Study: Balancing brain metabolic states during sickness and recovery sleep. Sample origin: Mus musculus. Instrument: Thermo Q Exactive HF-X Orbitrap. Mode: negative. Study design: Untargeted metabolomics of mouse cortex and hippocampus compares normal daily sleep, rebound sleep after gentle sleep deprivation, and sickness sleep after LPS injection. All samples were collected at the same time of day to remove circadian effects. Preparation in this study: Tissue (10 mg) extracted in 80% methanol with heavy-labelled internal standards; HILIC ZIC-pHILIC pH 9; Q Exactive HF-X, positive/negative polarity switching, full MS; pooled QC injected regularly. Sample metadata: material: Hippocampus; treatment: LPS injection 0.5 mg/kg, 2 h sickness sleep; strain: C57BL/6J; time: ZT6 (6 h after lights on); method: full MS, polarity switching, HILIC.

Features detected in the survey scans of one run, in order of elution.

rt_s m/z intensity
134 114.936 1.1e6
134 105.936 8.1e5
134 107.934 3.7e5
135 96.969 1.9e6
136 219.175 3.9e6
136 75.003 2.2e6
136 74.997 1.1e6
137 75.004 2.7e6
137 174.041 2.5e6
137 171.139 2.0e6
137 92.022 4.2e5
139 121.029 4.6e6
139 89.024 2.8e6
139 108.996 3.5e5
140 179.011 2.0e6
140 150.004 5.9e5
142 138.019 3.5e6
142 106.041 2.7e6
143 121.029 4.5e6
143 91.030 3.4e5
144 87.045 3.8e6
144 135.971 5.0e5
145 143.107 3.7e6
145 174.041 2.9e6
145 121.041 2.2e6
145 109.040 1.2e6
145 107.036 9.3e5
145 105.046 5.0e5
145 145.052 4.9e5
145 130.041 4.0e5
145 118.041 3.8e5
145 110.036 3.8e5
145 121.052 3.6e5
146 73.029 3.4e6
146 112.051 1.4e6
146 132.056 7.9e5
146 133.052 4.6e5
146 163.062 4.4e5
147 89.024 2.9e6
152 143.108 3.8e6
152 147.067 5.4e5
153 133.052 8.3e5
154 143.107 3.3e6
154 82.041 1.7e6
154 75.003 4.1e5
155 101.061 4.9e6
155 75.014 1.9e6
155 75.011 4.5e5
156 109.041 3.4e6
156 174.041 2.8e6
156 117.056 2.2e6
156 93.001 9.9e5
156 171.067 5.3e5
156 140.046 3.4e5
158 91.030 2.9e6
158 92.025 1.9e6
158 115.003 5.1e5
158 241.217 4.2e5
160 129.092 2.3e6
160 135.945 1.5e6
160 114.936 8.4e5
160 130.944 5.4e5
160 253.217 4.6e5
160 115.921 4.1e5
161 93.034 4.0e6
161 117.056 3.1e6
161 173.083 4.8e5
161 106.043 3.8e5
162 126.953 3.6e5
164 147.067 1.6e6
164 159.067 1.1e6
165 339.200 3.9e5
168 161.083 8.0e5
168 198.078 7.4e5
168 123.067 6.5e5
169 91.030 4.8e6
169 82.041 4.7e6
169 145.052 3.8e6
169 132.057 3.8e6
169 92.025 3.4e6
169 120.057 3.3e6
169 133.052 3.0e6
169 163.062 2.3e6
169 130.041 2.2e6
169 131.036 2.1e6
169 136.051 2.1e6
169 105.046 2.0e6
169 147.067 2.0e6
169 186.078 1.9e6
169 118.041 1.8e6
169 148.051 1.8e6
169 134.036 1.7e6
169 138.067 1.6e6
169 157.052 1.6e6
169 111.056 1.5e6
169 159.067 1.5e6
169 110.036 1.5e6
169 122.036 1.4e6
169 171.068 1.4e6
169 150.067 1.4e6
